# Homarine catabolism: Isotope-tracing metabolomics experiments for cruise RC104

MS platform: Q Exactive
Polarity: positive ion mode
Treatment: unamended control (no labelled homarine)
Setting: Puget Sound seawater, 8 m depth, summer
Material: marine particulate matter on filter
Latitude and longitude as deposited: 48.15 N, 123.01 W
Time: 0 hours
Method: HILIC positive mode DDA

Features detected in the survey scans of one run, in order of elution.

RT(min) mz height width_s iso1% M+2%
8.30 156.1495 7.6e3 24 - -
8.30 261.9459 7.5e3 35 - -
8.32 185.0771 2.0e4 58 - -
8.32 160.1080 1.5e4 24 - -
8.32 122.9699 9.8e3 41 - -
8.32 159.0916 9.5e3 24 - -
8.32 219.1419 7.6e3 18 - -
8.32 158.0148 6.6e3 13 - -
8.35 117.0661 1.2e4 100 - -
8.35 227.0180 9.8e3 38 - -
8.35 201.0389 9.0e3 42 - -
8.35 212.1392 7.5e3 27 - -
8.35 259.1691 7.3e3 17 - -
8.37 73.5324 2.6e4 28 - -
8.37 137.9802 1.2e4 59 - -
8.37 143.0665 1.0e4 30 - -
8.37 226.0213 9.5e3 34 - -
8.37 259.0080 9.5e3 21 - -
8.37 356.1911 9.4e3 39 - -
8.37 133.0761 8.6e3 20 - -
8.37 154.0861 8.6e3 49 - -
8.37 123.1169 6.6e3 18 - -
8.39 165.0638 2.4e4 14 - -
8.39 211.1076 1.8e4 114 - -
8.39 231.9828 1.4e4 39 - -
8.39 226.1036 1.3e4 56 - -
8.39 138.4756 1.2e4 11 - -
8.39 199.0058 1.1e4 42 - -
8.39 137.6361 1.1e4 13 - -
8.39 236.9531 8.7e3 13 - -
8.39 71.0692 7.4e3 24 - -
8.39 176.1433 7.2e3 10 - -
8.39 300.2642 6.9e3 17 - -
8.42 205.0971 1.8e4 21 - -
8.42 89.0602 9.8e3 36 - -
8.42 245.9684 9.5e3 31 - -
8.42 187.1262 8.7e3 30 - -
8.42 198.0087 8.0e3 34 - -
8.42 396.9697 8.0e3 32 - -
8.42 195.1223 7.3e3 24 - -
8.42 307.9560 7.3e3 13 - -
8.44 163.0327 3.5e4 89 - -
8.44 139.0519 2.8e4 16 - -
8.44 192.1746 1.0e4 87 - -
8.44 311.9660 9.4e3 40 - -
8.44 220.9194 9.2e3 31 - -
8.44 328.9774 8.4e3 16 - -
8.47 223.9865 1.6e4 37 - -
8.47 179.9967 1.6e4 38 - -
8.47 88.1126 9.7e3 34 - -
8.47 151.0116 8.3e3 11 - -
8.47 179.0538 7.1e3 28 - -
8.47 181.0476 7.1e3 21 - -
8.49 418.2908 4.3e4 40 - -
8.49 221.0232 3.0e4 47 - -
8.49 165.0638 2.1e4 6 - -
8.49 239.9847 1.3e4 41 - -
8.49 303.9587 1.3e4 28 - -
8.49 238.9879 1.3e4 38 - -
8.49 185.1396 9.1e3 16 - -
8.49 181.1626 8.6e3 67 - -
8.49 271.0079 8.5e3 17 - -
8.49 239.9639 8.4e3 38 - -
8.49 317.0777 8.2e3 27 - -
8.49 219.0473 7.5e3 10 - -
8.49 242.2224 6.8e3 11 - -
8.51 176.1281 4.1e4 18 - -
8.51 237.9871 2.9e4 37 - -
8.51 219.9892 2.5e4 54 - -
8.51 195.9743 2.0e4 54 - -
8.51 188.0705 1.4e4 18 - -
8.51 208.1001 9.9e3 24 - -
8.51 289.9581 8.9e3 47 - -
8.51 222.0239 8.8e3 32 - -
8.51 437.9963 7.8e3 33 - -
8.51 182.0338 7.6e3 13 - -
8.51 236.0738 7.6e3 39 - -
8.51 333.0811 6.8e3 9 - -
8.51 109.0763 6.7e3 25 - -
8.54 275.0907 3.6e4 79 - -
8.54 292.7224 2.9e4 25 39 -
8.54 124.0039 2.0e4 62 - -
8.54 267.9762 1.7e4 35 - -
8.54 140.0043 1.0e4 42 - -
8.54 222.1123 9.4e3 66 - -
8.54 213.0927 8.1e3 44 - -
8.54 118.0351 7.5e3 24 - -
8.54 212.0739 7.1e3 10 - -
8.56 155.9818 2.4e4 57 - -
8.56 132.0655 1.0e4 30 - -
8.56 371.3265 9.3e3 27 - -
8.56 200.0421 7.8e3 20 - -
8.56 334.0893 7.0e3 11 - -
8.58 245.0955 1.8e4 18 - -
8.58 110.0603 8.4e3 41 - -
8.58 536.1651 8.2e3 31 - -
8.61 144.0785 4.3e4 8 - -
8.61 165.0638 2.5e4 18 - -
8.61 313.1430 1.0e4 27 - -
8.61 87.0558 8.2e3 23 - -
8.61 375.8794 8.1e3 5 - -
8.61 165.1386 7.6e3 12 - -
8.63 317.1340 3.8e4 18 - -
8.63 226.1800 1.0e4 81 - -
8.63 112.0620 9.3e3 74 - -
8.63 180.0728 8.3e3 39 - -
8.63 181.0476 7.4e3 20 - -
8.63 131.1624 6.8e3 11 - -
8.65 100.0397 3.1e4 27 - -
8.65 215.0888 1.7e4 44 - -
8.65 102.0553 1.0e4 26 - -
8.65 324.2166 9.6e3 69 - -
8.65 165.9239 9.2e3 14 - -
8.65 320.1092 8.1e3 24 - -
8.65 179.0637 7.3e3 22 - -
8.65 94.0530 7.3e3 17 - -
8.65 260.9218 6.6e3 10 - -
8.65 187.1263 6.6e3 18 - -
8.67 124.8974 3.1e4 53 - -
8.67 140.9971 1.4e4 35 - -
8.67 189.1596 9.7e3 10 - -
8.70 126.8953 2.9e4 56 - -
8.70 224.9483 1.9e4 52 - -
8.70 290.8595 1.8e4 45 - -
8.70 204.0866 9.2e3 39 - -
8.70 143.1129 7.8e3 8 - -
8.72 340.2591 4.5e4 6 - -
8.72 102.0917 3.7e4 39 - -
8.72 141.0657 3.1e4 6 - -
8.72 168.0253 2.3e4 11 - -
8.72 95.0496 2.0e4 40 - -
8.72 336.3257 1.7e4 34 - -
8.72 244.1178 1.5e4 88 - -
8.72 143.1542 1.4e4 55 - -
8.72 147.9731 1.4e4 50 - -
8.72 185.0920 1.1e4 21 - -
8.72 157.1699 1.1e4 39 - -
8.72 237.1960 9.5e3 11 - -
8.72 315.3003 9.4e3 55 - -
8.72 229.1990 9.0e3 25 - -
8.72 273.1265 8.4e3 53 - -
8.72 244.1906 7.9e3 13 - -
8.72 117.1137 7.6e3 17 - -
8.72 84.0813 7.4e3 16 - -
8.75 236.1805 3.1e4 20 - -
8.75 288.8616 2.5e4 47 - -
8.75 221.0840 2.3e4 19 - -
8.75 206.1386 1.3e4 18 - -
8.75 242.8798 1.3e4 29 - -
8.75 226.1072 1.2e4 41 - -
8.75 141.1385 7.4e3 6 - -
8.75 708.5107 7.3e3 21 - -
8.75 140.8712 7.2e3 14 - -
8.77 176.0916 4.3e4 22 - -
8.77 170.1174 2.9e4 22 - -
8.77 339.8324 1.0e4 25 - -
8.77 425.7875 8.4e3 18 - -
8.77 168.0652 6.9e3 16 - -
8.80 281.9084 2.3e4 35 - -
8.80 115.0602 1.2e4 35 - -
8.80 299.8838 1.1e4 35 - -
8.80 172.1331 7.9e3 8 - -
8.80 183.0625 7.7e3 13 - -
8.82 283.9063 4.5e4 42 - -
8.82 241.9597 2.8e4 47 - -
8.82 423.0147 2.7e4 46 - -
8.82 243.9578 2.5e4 48 - -
8.82 397.7565 1.7e4 17 - -
8.82 248.9904 1.4e4 56 - -
8.82 399.7544 1.3e4 16 - -
8.82 395.7585 1.1e4 25 - -
8.82 114.9868 9.1e3 14 - -
8.82 220.1694 8.0e3 27 - -
8.82 427.7855 7.2e3 15 - -
8.84 285.9042 2.5e4 37 - -
8.84 129.1387 1.0e4 31 - -
8.84 236.6822 9.8e3 17 - -
8.84 153.0406 8.9e3 15 - -
8.84 309.8718 8.6e3 21 - -
8.84 346.7857 8.6e3 18 - -
8.84 133.0971 8.0e3 10 - -
8.84 98.9950 7.0e3 25 - -
8.86 153.0536 2.9e4 19 - -
8.86 174.0386 2.3e4 17 - -
8.86 341.8302 9.8e3 29 - -
8.86 137.1073 7.0e3 24 - -
8.86 182.1174 6.8e3 17 - -
8.89 188.1280 1.8e4 25 - -
8.89 135.0301 1.7e4 17 - -
8.89 200.9333 1.3e4 53 - -
8.89 202.9313 1.0e4 28 - -
8.91 123.0489 1.3e4 12 - -
8.91 149.9711 1.0e4 58 - -
8.91 198.1123 8.2e3 55 - -
8.91 212.0739 6.8e3 16 - -
8.93 144.0784 1.5e4 15 - -
8.93 286.8637 1.4e4 49 - -
8.93 228.9838 1.2e4 53 - -
8.93 110.0715 1.2e4 110 - -
8.93 89.0795 9.8e3 45 - -
8.93 167.9217 9.7e3 28 - -
8.93 187.9546 7.6e3 19 - -
8.93 213.1266 7.2e3 13 - -
8.93 355.3680 6.9e3 10 - -
8.96 229.9778 2.7e4 49 - -
8.96 60.0580 1.2e4 8 - -
8.96 171.0763 1.2e4 17 - -
8.96 427.0107 9.6e3 39 - -
8.96 313.1430 9.2e3 73 - -
8.96 299.1597 7.6e3 28 - -
8.96 404.2749 7.2e3 12 - -
8.96 165.1385 6.8e3 10 - -
8.96 179.0848 6.6e3 10 - -
8.98 359.2173 2.7e4 38 - -
8.98 112.0997 2.2e4 20 - -
8.98 122.0313 2.1e4 15 - -
8.98 421.0167 1.1e4 27 - -
8.98 419.2940 9.6e3 15 - -
8.98 142.1226 6.8e3 25 - -
9.00 246.9925 1.3e4 49 - -
9.00 242.2224 1.2e4 71 - -
9.00 349.8839 1.1e4 36 - -
9.00 88.1126 7.4e3 27 - -
9.02 140.0375 1.5e4 32 - -
9.02 176.1432 8.2e3 11 - -
9.02 373.8814 8.0e3 18 - -
9.02 83.0561 8.0e3 11 - -
9.02 442.1914 7.2e3 17 - -
9.02 141.1385 6.9e3 28 - -
9.05 130.0499 4.4e4 18 - -
9.05 425.0126 2.5e4 46 - -
9.05 140.0535 7.4e3 11 - -
9.05 288.2893 6.8e3 25 - -
9.05 345.8883 6.6e3 21 - -
9.07 186.0423 2.1e4 49 - -
9.07 159.0764 1.9e4 41 - -
9.07 95.0495 1.9e4 11 - -
9.07 457.3380 1.5e4 25 - -
9.07 183.1603 1.1e4 77 - -
9.07 140.0668 9.7e3 73 - -
9.07 198.0793 7.6e3 27 - -
9.09 184.0443 2.2e4 48 - -
9.09 201.1960 1.3e4 29 - -
9.09 351.7409 7.3e3 16 - -
9.14 117.1024 7.4e3 28 - -
9.14 287.8276 6.7e3 23 - -
9.17 226.9829 2.5e4 47 - -
9.17 285.9705 2.0e4 52 - -
9.17 169.0606 1.1e4 18 - -
9.17 179.0538 8.3e3 60 - -
9.17 286.9359 7.3e3 23 - -
9.17 84.0813 6.7e3 7 - -
9.19 204.9644 2.4e4 49 - -
9.19 356.2539 1.2e4 22 - -
9.19 359.2668 8.3e3 24 - -
9.19 328.9775 6.9e3 11 - -
9.21 202.9663 2.1e4 49 - -
9.21 102.0222 1.4e4 57 - -
9.21 183.9218 1.2e4 55 - -
9.21 302.9344 9.3e3 51 - -
9.21 350.8492 8.2e3 43 - -
9.21 89.0602 7.9e3 11 - -
9.21 536.1648 6.7e3 19 - -
9.21 352.8472 6.7e3 21 - -
9.24 142.0541 3.9e4 103 - -
9.24 198.1236 3.1e4 19 - -
9.24 215.0881 1.7e4 42 - -
9.24 182.0774 1.6e4 57 - -
9.24 164.0916 1.1e4 21 - -
9.24 101.0255 1.1e4 68 - -
9.24 154.1338 1.0e4 39 - -
9.24 168.0654 7.7e3 29 - -
9.26 126.0413 2.7e4 92 - -
9.26 226.9857 1.2e4 55 - -
9.26 118.0351 1.0e4 69 - -
9.26 158.0148 8.0e3 26 - -
9.26 127.0503 7.4e3 25 - -
9.26 284.9876 7.2e3 16 - -
9.26 101.9846 6.9e3 17 - -
9.29 182.0314 4.0e4 31 - -
9.29 167.0494 2.3e4 76 - -
9.29 116.0021 1.7e4 86 - -
9.29 242.9463 1.6e4 56 - -
9.29 125.0197 1.5e4 71 - -
9.29 314.0007 1.2e4 40 - -
9.29 375.8794 8.8e3 38 - -
9.29 142.0479 8.3e3 60 - -
9.29 393.8053 7.2e3 20 - -
9.29 304.2478 6.8e3 27 - -
9.31 161.0960 2.3e4 40 - -
9.31 283.9727 1.6e4 23 - -
9.31 347.8862 1.5e4 46 - -
9.31 332.9235 1.4e4 35 - -
9.31 160.1331 1.1e4 18 - -
9.31 330.9257 9.6e3 35 - -
9.31 201.0389 9.4e3 34 - -
9.31 345.2017 9.1e3 26 - -
9.31 199.0059 7.7e3 35 - -
9.31 371.3264 6.6e3 37 - -
9.33 225.0205 3.4e4 40 - -
9.33 166.0709 3.3e4 96 - -
9.33 156.0785 3.1e4 16 - -
9.33 109.0763 2.3e4 18 - -
9.33 269.0102 2.0e4 51 - -
9.33 143.0107 1.8e4 51 - -
9.33 168.0598 1.3e4 10 - -
9.33 221.0232 1.2e4 31 - -
9.33 110.0841 1.2e4 17 - -
9.33 288.9338 1.0e4 38 - -
9.33 158.0963 8.9e3 69 - -
9.33 94.0529 8.0e3 34 - -
9.33 133.0972 7.5e3 31 - -
9.33 231.9828 7.2e3 28 - -
9.33 284.9365 6.8e3 29 - -
9.35 158.1651 3.7e4 113 - -
9.35 239.0212 3.7e4 34 - -
9.35 125.0445 3.2e4 98 - -
9.35 165.0639 2.9e4 61 - -
9.35 84.0118 2.3e4 64 - -
9.35 314.9975 2.0e4 29 - -
9.35 226.9461 2.0e4 50 - -
9.35 237.9871 1.5e4 24 - -
9.35 140.0042 1.1e4 37 - -
9.35 224.0949 8.6e3 21 - -
9.35 109.1014 7.8e3 34 - -
9.35 137.9802 7.1e3 10 - -
9.38 199.0413 2.9e4 42 - -
9.38 244.9441 1.9e4 38 - -
9.38 120.9724 1.6e4 32 - -
9.38 241.0187 1.6e4 49 - -
9.38 185.9197 1.2e4 50 - -
9.38 437.9963 9.7e3 40 - -
9.38 184.0566 9.0e3 51 - -
9.38 187.1262 8.5e3 33 - -
9.38 138.0661 8.0e3 41 - -
9.38 210.0583 7.8e3 13 - -
9.38 373.8816 7.5e3 11 - -
9.38 271.0078 7.3e3 14 - -
9.40 289.1755 1.4e4 59 - -
9.40 172.0368 1.3e4 32 - -
9.40 261.0388 9.6e3 35 - -
9.40 134.0964 8.7e3 39 - -
9.40 226.0213 7.5e3 34 - -
9.40 301.9005 7.2e3 13 - -
9.42 145.0970 3.6e4 6 - -
9.42 209.0518 3.3e4 9 - -
9.42 240.1421 2.9e4 7 - -
9.42 99.0557 2.6e4 6 - -
9.42 117.1137 2.5e4 14 - -
9.42 99.0921 2.4e4 8 - -
9.42 98.9845 2.4e4 77 - -
9.42 187.1440 2.2e4 43 - -
9.42 270.1479 2.1e4 7 - -
9.42 112.0508 2.1e4 12 - -
9.42 273.1264 2.1e4 7 - -
9.42 123.0317 1.9e4 39 - -
9.42 583.4537 1.8e4 24 - -
9.42 176.1281 1.8e4 26 - -
9.42 127.0866 1.7e4 7 - -
9.42 156.1495 1.6e4 26 - -
9.42 104.1073 1.5e4 16 - -
9.42 352.2590 1.5e4 6 - -
9.42 116.1072 1.5e4 20 - -
9.42 193.1335 1.5e4 27 - -
9.42 196.0802 1.3e4 29 - -
9.42 131.0815 1.3e4 27 - -
9.42 167.1541 1.1e4 31 - -
9.42 113.0712 1.1e4 21 - -
9.42 130.1339 1.0e4 47 - -
9.42 396.9697 9.9e3 49 - -
9.42 222.1123 9.6e3 39 - -
9.42 170.1287 9.6e3 26 - -
9.42 114.1042 8.7e3 11 - -
9.42 237.1959 8.5e3 30 - -
9.42 428.2751 7.8e3 17 - -
9.42 140.0106 7.4e3 32 - -
9.45 95.0495 2.4e4 26 - -
9.45 123.0490 2.0e4 24 - -
9.45 83.0151 1.9e4 49 - -
9.45 292.7320 1.2e4 24 - -
9.45 261.1436 9.9e3 60 - -
9.45 164.0802 9.7e3 22 - -
9.45 170.1538 8.8e3 16 - -
9.45 96.0448 8.6e3 42 - -
9.45 240.9981 7.0e3 11 - -
9.47 320.1091 1.2e4 13 - -
9.49 140.0211 3.2e4 98 - -
9.49 155.0103 2.9e4 53 - -
9.49 138.0274 1.3e4 87 - -
9.49 153.0901 1.1e4 15 - -
9.49 144.0517 8.0e3 40 - -
9.49 95.0859 8.0e3 26 - -
9.49 206.1022 7.7e3 57 - -
9.49 166.0733 7.4e3 34 - -
9.49 199.1885 7.4e3 27 - -
9.52 192.1229 2.1e4 31 - -
9.52 284.0987 2.1e4 18 - -
9.52 187.1804 1.7e4 28 - -
9.52 114.0552 1.6e4 24 - -
9.52 196.0968 1.5e4 19 - -
